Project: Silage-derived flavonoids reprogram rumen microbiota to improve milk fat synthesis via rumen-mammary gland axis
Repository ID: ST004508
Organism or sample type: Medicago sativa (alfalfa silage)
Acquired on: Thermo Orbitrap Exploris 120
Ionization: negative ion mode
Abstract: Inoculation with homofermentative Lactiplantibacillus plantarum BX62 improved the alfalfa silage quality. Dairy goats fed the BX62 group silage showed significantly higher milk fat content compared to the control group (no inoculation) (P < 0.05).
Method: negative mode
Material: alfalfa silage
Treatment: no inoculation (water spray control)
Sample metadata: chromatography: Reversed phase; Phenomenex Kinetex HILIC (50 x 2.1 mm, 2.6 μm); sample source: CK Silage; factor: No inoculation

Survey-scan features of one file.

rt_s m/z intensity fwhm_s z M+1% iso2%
219 373.204 1.2e6 6 - - -
219 401.101 1.2e6 2 - - -
219 845.450 7.6e6 4 1 47 20
219 321.016 5.3e6 3 - - -
219 587.081 4.1e6 3 1 27 -
219 742.263 3.7e6 3 2 74 -
219 384.964 1.7e6 3 - - -
219 221.081 1.6e6 3 - - -
219 914.308 1.5e6 2 2 60 -
219 530.234 1.3e6 4 - - -
219 537.080 1.3e6 2 - - -
219 597.261 1.2e6 4 - - -
219 387.237 1.1e6 22 - - -
219 1001.456 1.0e6 2 - - -
219 627.244 1.0e6 3 - - -
219 939.469 9.9e5 3 - - -
220 446.220 7.3e6 3 1 24 -
220 348.034 6.9e6 4 1 18 -
220 361.091 4.3e6 4 - - -
220 339.143 4.0e6 4 1 31 -
220 572.765 3.2e6 7 - - -
220 500.223 2.8e6 4 2 40 -
220 553.076 2.7e6 3 - - -
220 404.211 2.5e6 4 2 47 -
220 609.233 2.3e6 4 - - -
220 611.247 2.1e6 3 1 48 -
220 545.224 1.9e6 5 - - -
220 841.278 1.9e6 2 2 64 -
220 323.013 1.8e6 3 - - -
220 637.261 1.7e6 3 - - -
220 833.281 1.5e6 2 - - -
220 1113.487 1.4e6 1 - - -
220 593.237 1.1e6 3 - - -
220 778.274 1.1e6 2 - - -
220 354.190 9.5e5 2 - - -
220 225.112 4.6e6 4 - - -
220 181.123 1.5e6 3 - - -
220 320.185 1.3e6 3 - - -
220 575.128 1.2e6 3 - - -
220 955.464 1.2e6 2 - - -
220 841.419 4.8e6 4 1 42 -
220 422.222 3.8e6 5 2 54 -
220 362.063 3.7e6 4 2 40 -
220 359.278 2.6e6 10 - - -
220 499.180 2.2e6 4 - - -
220 701.408 2.0e6 6 1 49 -
220 907.169 2.0e6 2 - - -
220 363.237 1.9e6 5 - - -
220 669.272 1.2e6 4 - - -
220 127.076 9.7e5 4 - - -
220 581.791 9.7e5 2 - - -
221 621.122 6.4e6 3 - - -
221 257.138 5.7e6 4 1 15 -
221 387.131 5.6e6 4 - - -
221 327.181 4.1e6 6 - - -
221 371.091 2.6e6 3 - - -
221 278.138 1.2e6 4 - - -
221 474.251 1.2e6 4 - - -
221 969.462 1.1e6 4 1 57 -
221 358.222 1.0e6 3 - - -
221 463.224 1.6e6 2 2 52 -
221 311.054 1.3e6 2 - - -
221 645.310 1.2e6 3 - - -
221 626.360 1.2e6 4 - - -
221 406.188 1.1e6 3 - - -
222 310.057 7.0e6 3 2 31 -
222 356.206 3.0e6 3 - - -
222 347.058 3.0e6 3 - - -
222 416.264 2.2e6 4 - - -
222 214.144 2.2e6 3 - - -
222 312.174 2.0e6 4 - - -
222 610.290 1.5e6 5 2 61 -
222 286.164 1.4e6 3 - - -
222 501.197 1.2e6 3 - - -
222 248.128 1.0e6 3 - - -
222 927.453 8.1e6 3 1 48 19
222 398.074 2.5e6 4 2 40 -
222 567.173 2.2e6 4 - - -
222 597.269 2.2e6 3 - - -
222 622.126 2.1e6 3 - - -
222 359.161 1.9e6 3 - - -
222 386.180 1.4e6 3 - - -
222 330.191 1.3e6 3 - - -
222 406.206 1.2e6 7 - - -
222 587.770 1.2e6 9 - - -
222 241.143 1.1e6 3 - - -
222 401.252 1.0e6 5 - - -
222 306.178 1.0e6 3 - - -
222 264.087 9.9e5 3 - - -
222 397.254 9.7e5 5 - - -
222 191.070 8.0e6 3 1 13 -
222 271.154 7.7e6 6 1 15 -
222 613.263 5.7e6 3 1 43 -
222 297.075 4.6e6 3 1 20 -
222 667.258 4.4e6 4 1 30 -
222 500.243 4.2e6 3 2 58 -
222 625.357 3.1e6 5 - - -
222 281.044 2.6e6 3 - - -
222 243.159 2.6e6 3 - - -
222 386.253 2.1e6 6 - - -
222 537.102 1.9e6 4 - - -
222 493.112 1.4e6 3 - - -
222 339.681 1.4e6 4 - - -
222 187.097 1.3e6 4 - - -
222 341.159 1.1e6 4 - - -
222 313.070 1.1e6 2 - - -
222 99.008 1.1e6 11 - - -
222 830.458 1.0e6 4 - - -
222 471.586 1.0e6 7 - - -
222 250.107 1.0e6 3 - - -
223 257.175 4.9e6 4 1 19 -
223 484.230 4.6e6 4 2 48 -
223 651.409 3.9e6 3 1 41 -
223 72.827 3.1e6 2 - - -
223 249.148 2.5e6 4 - - -
223 271.096 2.2e6 3 - - -
223 207.065 1.9e6 3 - - -
223 425.198 1.9e6 16 - - -
223 379.187 1.3e6 6 - - -
223 458.238 1.1e6 4 - - -
223 611.232 1.1e6 3 - - -
223 357.144 1.0e6 2 - - -
223 679.365 1.0e6 6 - - -
223 416.227 1.0e6 4 - - -
223 412.194 9.6e5 3 - - -
223 687.503 9.5e5 4 - - -
223 685.414 7.5e6 5 - - -
223 197.117 4.4e6 6 - - -
223 397.203 2.3e6 3 2 48 -
223 587.269 2.2e6 7 1 30 -
223 377.068 2.1e6 4 - - -
223 657.291 2.0e6 4 1 44 -
223 478.092 1.2e6 5 - - -
223 458.274 1.2e6 4 - - -
223 518.225 1.1e6 5 - - -
223 601.263 1.0e6 4 - - -
223 1019.542 9.7e5 2 - - -
224 677.422 6.0e6 3 1 45 -
224 485.074 5.4e6 4 1 17 -
224 72.828 4.2e6 2 - - -
224 383.068 2.3e6 6 2 52 -
224 326.066 2.1e6 4 - - -
224 430.280 1.3e6 4 - - -
224 876.469 1.2e6 5 2 120 -
224 317.030 1.1e6 2 - - -
224 81.805 1.1e6 3 - - -
224 344.169 1.1e6 3 - - -
224 427.141 7.5e6 4 1 26 17
224 313.201 5.9e6 5 1 20 -
224 432.074 4.5e6 4 1 22 -
224 927.495 3.5e6 3 1 33 -
224 377.089 2.4e6 4 - - -
224 671.434 2.4e6 4 1 31 -
224 409.219 2.3e6 5 - - -
224 295.052 1.9e6 3 - - -
224 271.190 1.8e6 3 - - -
224 355.248 1.6e6 4 - - -
224 595.286 1.5e6 5 - - -
224 72.939 1.4e6 3 - - -
224 273.134 1.2e6 3 - - -
224 536.234 1.1e6 4 - - -
224 385.175 9.6e5 4 - - -
224 669.419 7.6e6 7 1 42 -
224 441.084 3.7e6 4 1 25 -
224 895.393 3.6e6 25 - - -
224 686.418 2.6e6 5 - - -
224 388.085 2.5e6 4 - - -
224 447.193 1.9e6 17 - - -
224 681.144 1.7e6 3 - - -
224 591.111 1.1e6 3 - - -
224 400.267 9.8e5 3 - - -
225 667.222 3.4e6 4 1 31 -
225 653.424 3.3e6 6 1 38 -
225 340.211 2.3e6 3 - - -
225 259.154 2.2e6 3 - - -
225 299.090 1.2e6 2 - - -
225 481.232 1.2e6 3 - - -
225 580.278 1.0e6 8 - - -
225 453.248 9.7e5 6 - - -
225 492.245 3.1e6 4 2 59 -
225 949.487 2.1e6 4 2 121 -
225 307.044 2.0e6 5 - - -
225 373.056 1.4e6 4 - - -
225 529.278 1.3e6 3 - - -
225 615.279 1.2e6 2 - - -
225 333.106 1.1e6 4 - - -
225 159.102 9.9e5 3 - - -
225 941.471 5.2e6 4 - - -
225 287.055 4.8e6 3 1 18 -
225 993.479 2.9e6 4 1 55 41
225 412.268 2.3e6 7 - - -
225 627.279 1.8e6 4 - - -
225 573.290 1.8e6 4 2 52 -
225 958.002 1.4e6 3 - - -
225 428.083 1.1e6 5 - - -
225 693.358 1.1e6 3 2 122 -
226 295.154 4.0e6 3 1 17 -
226 242.175 2.8e6 3 - - -
226 269.138 2.4e6 3 - - -
226 112.987 2.3e6 1 - - -
